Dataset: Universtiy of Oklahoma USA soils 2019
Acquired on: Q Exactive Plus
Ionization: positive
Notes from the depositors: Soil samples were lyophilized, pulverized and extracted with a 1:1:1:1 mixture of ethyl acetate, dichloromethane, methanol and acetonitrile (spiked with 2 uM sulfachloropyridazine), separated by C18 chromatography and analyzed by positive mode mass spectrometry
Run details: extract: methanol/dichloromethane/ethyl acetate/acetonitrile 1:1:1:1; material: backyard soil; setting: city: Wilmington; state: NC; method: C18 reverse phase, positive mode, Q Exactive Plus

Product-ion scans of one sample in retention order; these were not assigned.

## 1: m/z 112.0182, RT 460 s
Tall (over 33%)	98.0076, 89.0024
Medium (8 to 33%)	112.0180
Short (up to 8%)	101.0110, 97.0099, 95.0244, 88.0048, 87.0659, 86.0187, 84.0813, 77.0133, 70.0658, 68.0082, 67.9650, 61.0403, 56.9655

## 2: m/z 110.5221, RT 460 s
Tall (over 33%)	88.0046, 87.0044
Medium (8 to 33%)	99.0140, 97.0098, 96.0097, 77.9992
Short (up to 8%)	93.0451, 90.9481, 83.0607, 79.0184, 78.9995, 72.9375, 70.0657, 69.0454, 60.0451, 56.9656, 55.9352

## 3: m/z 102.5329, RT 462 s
Tall (over 33%)	79.0184, 56.9655
Medium (8 to 33%)	88.0237, 70.0131
Short (up to 8%)	96.0651

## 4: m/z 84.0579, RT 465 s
Tall (over 33%)	84.0559, 56.0502
Short (up to 8%)	80.0950, 73.0473, 57.0771

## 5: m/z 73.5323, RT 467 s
Tall (over 33%)	57.0342, 56.0502
Medium (8 to 33%)	66.1876, 60.2480, 56.0583

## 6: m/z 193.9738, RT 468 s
Tall (over 33%)	135.0440
Medium (8 to 33%)	107.0493, 58.0658
Short (up to 8%)	176.0700, 170.9577, 125.9637

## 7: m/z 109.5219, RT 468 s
Tall (over 33%)	87.0044
Medium (8 to 33%)	96.0096, 77.9991
Short (up to 8%)	98.0138, 93.0450, 90.9479, 86.0068, 81.0703, 74.9981, 72.9375, 69.0453, 67.0548

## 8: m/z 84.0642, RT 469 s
Tall (over 33%)	56.0502
Short (up to 8%)	68.9184, 67.0549

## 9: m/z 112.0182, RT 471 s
Tall (over 33%)	98.0075, 89.0023
Medium (8 to 33%)	112.0180
Short (up to 8%)	101.0118, 100.0113, 97.0100, 94.0654, 92.9549, 88.0045, 86.0182, 84.0812, 77.0134, 74.9430, 70.0653, 56.9656

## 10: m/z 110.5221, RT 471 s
Tall (over 33%)	97.0098, 88.0046, 87.0044
Medium (8 to 33%)	99.0139, 96.0096, 77.9992, 69.0453
Short (up to 8%)	106.0150, 100.0150, 93.0450, 90.9482, 90.0084, 83.0609, 82.0656, 79.0182, 78.9995, 72.9376, 70.9933, 70.0658, 70.0405, 70.0292, 60.0450, 57.9356, 56.9654

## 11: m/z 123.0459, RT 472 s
Tall (over 33%)	96.0448, 95.0495, 88.0235, 80.0499, 79.0184, 56.9655
Medium (8 to 33%)	100.0245, 81.0706

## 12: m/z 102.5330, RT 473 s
Tall (over 33%)	79.0183, 56.9655
Medium (8 to 33%)	88.0233
Short (up to 8%)	80.9494, 70.0134

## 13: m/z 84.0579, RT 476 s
Tall (over 33%)	84.0559, 56.0502

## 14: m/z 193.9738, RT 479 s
Tall (over 33%)	135.0440
Medium (8 to 33%)	107.0494, 58.0658
Short (up to 8%)	176.0699, 170.9575, 149.0594, 120.0805

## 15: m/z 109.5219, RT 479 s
Tall (over 33%)	87.0044
Medium (8 to 33%)	98.0138, 96.0095, 77.9993
Short (up to 8%)	99.0142, 93.0449, 90.9480, 89.0086, 86.0067, 82.0656, 74.9981, 72.9375, 71.9409, 69.0452, 68.0501, 67.0548

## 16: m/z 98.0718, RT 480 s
Tall (over 33%)	98.0716
Medium (8 to 33%)	56.9655
Short (up to 8%)	70.0658, 57.0455, 55.0546

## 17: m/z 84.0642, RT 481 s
Tall (over 33%)	56.0502

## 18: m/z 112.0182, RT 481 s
Tall (over 33%)	98.0075, 89.0023
Medium (8 to 33%)	112.0181
Short (up to 8%)	107.0132, 101.0114, 100.0134, 97.0101, 95.0244, 88.0046, 84.0814, 79.9971, 77.0134, 70.0659

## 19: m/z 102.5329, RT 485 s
Tall (over 33%)	79.0184, 56.9654
Medium (8 to 33%)	88.0235
Short (up to 8%)	97.0287, 91.0427, 74.0971, 70.0131, 60.9639, 58.0145

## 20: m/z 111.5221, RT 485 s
Tall (over 33%)	97.0097, 89.0023, 88.0045
Medium (8 to 33%)	98.0073
Short (up to 8%)	106.0152, 84.0813, 77.0131, 67.9177

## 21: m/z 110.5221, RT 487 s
Tall (over 33%)	97.0098, 88.0046, 87.0044
Medium (8 to 33%)	77.9992, 69.0454
Short (up to 8%)	106.0148, 99.0139, 98.9617, 96.0095, 93.0450, 90.9478, 83.0609, 78.9996, 72.9376, 70.0657, 70.0404, 57.9355, 56.9654

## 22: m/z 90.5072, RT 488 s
Tall (over 33%)	72.0813
Short (up to 8%)	84.6695, 79.4516, 78.3371, 74.2205, 72.3645, 70.0660, 59.5730

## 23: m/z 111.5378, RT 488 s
Tall (over 33%)	98.0076, 97.0097, 89.0022, 88.0046
Short (up to 8%)	108.1011, 100.0138, 70.0657, 50.9754

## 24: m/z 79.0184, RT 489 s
Tall (over 33%)	79.0217, 63.9984
Medium (8 to 33%)	71.9096, 61.0114
Short (up to 8%)	74.4735

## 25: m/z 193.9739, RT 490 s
Tall (over 33%)	135.0440
Medium (8 to 33%)	107.0494, 58.0658
Short (up to 8%)	176.0702, 149.0592, 120.0807, 59.0735

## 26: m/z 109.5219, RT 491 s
Tall (over 33%)	87.0044
Medium (8 to 33%)	98.0139, 96.0096, 77.9992, 69.0453
Short (up to 8%)	93.0448, 90.9480, 89.0088, 86.0069, 84.0031, 82.0656, 74.9981, 72.9376, 71.9408, 68.9939, 68.0502, 67.0548, 65.9927

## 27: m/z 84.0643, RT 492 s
Tall (over 33%)	56.0502
Short (up to 8%)	72.0426, 65.0605, 55.0550

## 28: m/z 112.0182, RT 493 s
Tall (over 33%)	98.0075, 89.0023
Medium (8 to 33%)	112.0181
Short (up to 8%)	109.0201, 107.0128, 101.0114, 100.0119, 97.0099, 95.0245, 88.0046, 84.0448, 79.9971, 70.0657, 64.9553

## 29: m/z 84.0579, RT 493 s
Tall (over 33%)	84.0560, 56.0502

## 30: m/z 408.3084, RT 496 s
Tall (over 33%)	250.1774, 94.0266, 81.0190
Medium (8 to 33%)	266.1719, 236.1614, 221.1744, 178.1197, 150.0886
Short (up to 8%)	219.0398, 206.1519, 164.8697, 164.1049, 136.0729

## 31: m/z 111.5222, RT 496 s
Tall (over 33%)	97.0098, 89.0023, 88.0046
Medium (8 to 33%)	98.0076, 70.0812
Short (up to 8%)	109.9090, 106.0151, 100.0130, 98.9617, 79.9971, 78.9996, 70.0657, 70.0294, 57.9356, 56.9654

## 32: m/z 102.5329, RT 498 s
Tall (over 33%)	79.0183, 56.9655
Medium (8 to 33%)	88.0235
Short (up to 8%)	70.0132, 61.0081, 60.0449

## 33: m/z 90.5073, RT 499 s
Tall (over 33%)	72.0813
Short (up to 8%)	70.0659, 56.0099

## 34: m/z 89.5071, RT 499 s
Tall (over 33%)	72.0813
Medium (8 to 33%)	61.0291
Short (up to 8%)	72.0449

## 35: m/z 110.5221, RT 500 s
Tall (over 33%)	97.0098, 88.0046, 87.0044
Medium (8 to 33%)	69.0453
Short (up to 8%)	106.0150, 99.0132, 96.0096, 93.0452, 83.0608, 78.9991, 77.9993, 72.9377, 70.0656, 70.0406, 68.0500, 57.9355

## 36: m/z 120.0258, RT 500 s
Tall (over 33%)	102.0917
Medium (8 to 33%)	74.0609
Short (up to 8%)	71.9068, 59.0736, 54.0455

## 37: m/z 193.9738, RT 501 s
Tall (over 33%)	135.0440
Medium (8 to 33%)	107.0494, 58.0658
Short (up to 8%)	176.0701, 149.0594

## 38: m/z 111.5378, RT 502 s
Tall (over 33%)	98.0075, 97.0099, 89.0023, 88.0046
Short (up to 8%)	106.0149, 101.0121, 100.0113, 89.9703, 79.9967, 78.9995, 70.9918, 70.0657, 59.9309, 57.9355

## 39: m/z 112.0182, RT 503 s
Tall (over 33%)	98.0075, 89.0023
Medium (8 to 33%)	112.0181
Short (up to 8%)	109.0191, 107.0128, 101.0112, 100.0118, 97.0097, 95.0240, 90.0043, 88.0047, 84.0805, 79.9971, 70.0656, 68.0501, 56.0503

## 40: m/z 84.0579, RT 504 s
Tall (over 33%)	84.0559, 56.0502
Short (up to 8%)	67.0548

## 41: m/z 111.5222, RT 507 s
Tall (over 33%)	97.0098, 89.0023, 88.0046
Medium (8 to 33%)	98.0075
Short (up to 8%)	106.0148, 100.0128, 84.9461, 79.9971, 78.9995, 77.0134, 71.8937, 70.0657, 70.0405, 57.9354

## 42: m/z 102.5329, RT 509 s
Tall (over 33%)	79.0183, 56.9655
Medium (8 to 33%)	88.0236, 70.0130
Short (up to 8%)	92.9778, 74.0970, 60.0646, 60.0450, 59.0609, 58.0658

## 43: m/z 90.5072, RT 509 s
Tall (over 33%)	72.0813
Short (up to 8%)	70.0658, 51.9460

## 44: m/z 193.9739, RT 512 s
Tall (over 33%)	135.0441
Medium (8 to 33%)	107.0495, 58.0658
Short (up to 8%)	176.0704, 149.0600, 98.0965

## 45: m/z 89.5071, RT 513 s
Tall (over 33%)	72.0813
Medium (8 to 33%)	72.0449
Short (up to 8%)	83.1980, 77.6655, 76.7024, 70.7990, 54.5393, 54.5152, 51.5586

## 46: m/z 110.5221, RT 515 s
Tall (over 33%)	97.0098, 88.0046
Medium (8 to 33%)	87.0044
Short (up to 8%)	106.0151, 99.0136, 96.0096, 93.0452, 83.0610, 78.9992, 77.9994, 72.9377, 70.0658, 70.0406, 69.0453, 57.9355

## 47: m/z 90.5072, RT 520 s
Tall (over 33%)	72.0813

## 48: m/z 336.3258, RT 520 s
Tall (over 33%)	336.3239, 319.2987, 109.1013, 97.1013, 95.0859, 83.0861, 81.0704, 69.0704, 67.0548, 55.0550
Medium (8 to 33%)	301.2878, 224.1279, 135.1166, 133.1012, 123.1169, 121.1009, 111.1171, 107.0858, 100.0760, 97.0652, 93.0703, 79.0548, 57.0706
Short (up to 8%)	147.1166, 128.1067, 119.0859, 111.0806, 71.0861

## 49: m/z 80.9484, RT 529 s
Tall (over 33%)	54.0346
Medium (8 to 33%)	80.9483, 79.0548, 72.0894
Short (up to 8%)	60.0145

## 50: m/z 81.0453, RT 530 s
Tall (over 33%)	81.0451, 54.0346
Medium (8 to 33%)	79.0547

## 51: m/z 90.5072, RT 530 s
Tall (over 33%)	72.0813
Short (up to 8%)	70.0658, 67.0658
